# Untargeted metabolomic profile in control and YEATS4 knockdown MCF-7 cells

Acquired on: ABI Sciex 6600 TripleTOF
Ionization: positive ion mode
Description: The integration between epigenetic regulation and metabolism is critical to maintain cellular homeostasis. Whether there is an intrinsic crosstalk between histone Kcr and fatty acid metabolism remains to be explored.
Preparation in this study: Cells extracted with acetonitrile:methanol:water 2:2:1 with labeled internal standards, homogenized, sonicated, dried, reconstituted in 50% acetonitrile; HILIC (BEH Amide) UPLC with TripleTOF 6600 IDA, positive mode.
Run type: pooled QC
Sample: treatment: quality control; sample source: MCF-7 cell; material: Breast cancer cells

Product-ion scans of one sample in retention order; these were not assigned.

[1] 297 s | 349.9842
# Peak m/z	height
44.911	500
70.063	500
86.098	1000
176.892	500
186.915	500
191.992	1000
194.887	500
203.220	500
207.184	500
229.989	428
230.119	428
230.917	428
231.068	428
231.917	428
232.849	500
234.052	428
240.191	428
242.142	428
245.887	428
251.869	428
252.791	428
254.972	428
256.014	428
256.874	428
257.023	428
257.268	428
259.294	428
262.846	428
268.847	428
270.872	428
271.851	428
272.909	428
274.858	428
303.739	500
304.182	500
315.175	500

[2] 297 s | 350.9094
# Peak m/z	height
49.022	500
68.991	500
94.937	500
136.943	1000
175.091	500
176.883	500
191.984	500
205.007	500
211.170	500
229.239	428
229.833	428
230.187	428
230.915	428
233.207	428
233.966	428
235.762	428
236.032	428
236.179	428
237.076	428
239.788	428
241.895	428
243.114	428
243.800	428
243.928	428
248.849	428
249.850	428
250.804	428
251.140	428
252.257	428
253.010	428
261.278	500
270.886	500
273.343	500
288.939	1000
301.738	500
320.869	500

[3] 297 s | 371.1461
# Peak m/z	height
45.992	428
46.920	428
47.955	428
55.057	428
57.071	500
71.088	500
101.058	500
111.049	500
129.066	500
144.065	500
176.881	1000
240.184	500
242.241	500
250.317	428
250.835	428
251.089	428
251.876	428
257.848	428
259.272	500
260.110	428
260.225	500
261.903	428
267.011	428
268.271	428
268.882	428
285.951	500
287.800	500
287.991	428
290.295	428
290.910	428
291.193	428
296.203	428
296.849	428
298.306	428
299.811	428
342.023	1000

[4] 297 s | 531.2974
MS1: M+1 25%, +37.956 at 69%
# Peak m/z	height
101.062	250
116.082	250
158.948	250
168.857	250
176.881	1000
206.073	250
228.144	250
236.937	250
247.859	250
254.151	250
284.195	250
285.136	250
297.183	250
301.177	250
310.361	250
311.173	250
315.162	250
329.202	250
333.698	250
334.885	250
345.042	250
345.170	250
354.192	250
357.107	250
362.385	250
363.196	250
370.217	500
380.216	500
388.232	250
398.226	750
416.214	500
424.234	250
431.700	250
440.991	250
453.082	250
469.483	250

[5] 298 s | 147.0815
# Peak m/z	height
43.022	214
43.925	214
44.050	750
45.025	214
48.020	214
49.074	214
51.975	214
56.050	214
60.046	214
63.988	214
64.929	1000
65.042	250
65.944	214
66.881	214
69.035	214
70.092	214
72.046	250
73.033	500
75.068	214
78.978	214
79.935	214
84.052	500
86.066	250
91.059	1000
94.862	214
97.011	214
98.955	214
101.083	250
102.092	250
103.064	250
105.956	214
106.945	214
107.095	214
119.052	250
130.039	250
132.071	250

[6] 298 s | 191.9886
# Peak m/z	height
41.995	286
44.937	286
45.925	286
46.042	286
48.002	333
59.050	286
59.940	286
65.999	286
73.013	333
75.066	286
76.903	286
77.010	286
84.047	1000
87.970	333
95.997	333
110.075	1000
112.024	333
120.086	333
124.897	286
125.004	333
127.156	286
128.848	286
131.853	286
132.063	286
133.087	333
133.937	286
135.877	286
138.946	286
139.909	286
145.991	286
149.124	286
150.050	286
151.026	286
151.997	286
153.923	286
154.151	286

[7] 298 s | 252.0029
# Peak m/z	height
90.994	1000
94.915	500
96.932	500
99.914	500
101.065	500
143.843	500
160.978	500
163.015	429
164.174	429
166.109	500
168.789	429
169.049	429
170.139	429
173.100	429
173.998	429
175.110	500
177.152	429
177.883	1000
179.122	429
180.094	429
181.784	429
183.946	429
184.882	500
185.063	429
185.850	429
187.068	429
187.203	429
189.088	429
189.827	429
190.232	429
191.158	429
194.046	429
196.042	429
196.919	429
197.972	429
210.183	500

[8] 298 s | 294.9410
# Peak m/z	height
40.961	667
64.969	333
82.998	333
94.933	667
106.108	333
117.134	333
136.948	1000
176.883	333
178.879	1000
197.245	286
201.060	286
204.205	286
205.200	286
205.849	286
207.830	286
208.177	286
209.037	286
210.262	286
210.964	286
211.111	286
212.158	286
213.104	286
214.066	286
215.223	286
217.043	286
220.817	286
220.922	286
221.235	286
221.798	286
221.973	333
222.780	286
224.853	286
232.913	286
233.137	333
235.227	286
268.746	333

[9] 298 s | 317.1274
# Peak m/z	height
54.027	333
66.084	333
98.976	333
119.089	667
134.934	333
136.941	333
147.090	667
149.957	333
160.912	333
170.883	333
176.885	1000
178.883	1000
196.878	286
199.116	286
200.885	286
201.132	286
201.768	286
206.170	286
207.219	286
207.992	286
208.250	286
209.149	286
212.907	286
213.061	286
216.185	286
218.879	286
220.026	286
221.011	286
221.848	286
222.154	286
224.839	286
226.945	286
227.275	286
227.943	286
246.229	333
248.306	333

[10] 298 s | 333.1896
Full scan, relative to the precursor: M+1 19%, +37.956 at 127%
# Peak m/z	height
86.096	1000
87.059	60
98.990	60
111.049	60
115.050	60
136.951	241
154.104	60
176.881	181
178.885	121
201.116	52
201.928	52
202.092	52
213.170	52
214.914	52
215.120	52
216.100	52
218.792	52
219.141	52
219.960	52
225.288	52
228.140	52
228.979	52
229.744	52
230.227	52
230.885	52
233.285	52
234.176	52
234.880	60
235.104	60
237.962	52
238.081	60
238.906	52
244.090	52
244.921	52
246.240	52
246.734	52

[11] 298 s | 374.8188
# Peak m/z	height
81.054	30
160.905	59
169.899	30
176.879	1000
178.872	89
207.840	30
217.886	30
232.849	30
232.952	30
238.237	30
251.876	25
253.719	25
254.225	25
255.098	25
255.814	25
257.032	30
263.977	25
264.110	25
265.944	30
267.843	25
268.087	25
269.892	25
271.337	25
271.863	25
272.338	25
273.222	25
274.208	25
275.277	25
276.830	269
284.996	25
288.693	25
288.946	25
297.120	30
309.871	30
314.158	30
345.144	30

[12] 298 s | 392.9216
# Peak m/z	height
53.007	99
91.943	99
136.944	1000
153.073	99
174.848	99
176.889	198
178.885	198
183.118	99
236.890	99
250.869	85
252.288	85
253.082	85
253.887	85
255.158	85
255.891	85
256.107	85
257.050	85
257.943	85
258.883	85
259.195	85
261.931	85
262.869	85
263.872	85
269.320	99
285.799	85
287.081	85
287.812	85
289.268	85
289.840	85
292.242	85
293.199	85
334.332	99
338.779	99
359.030	99
376.218	99
387.073	99
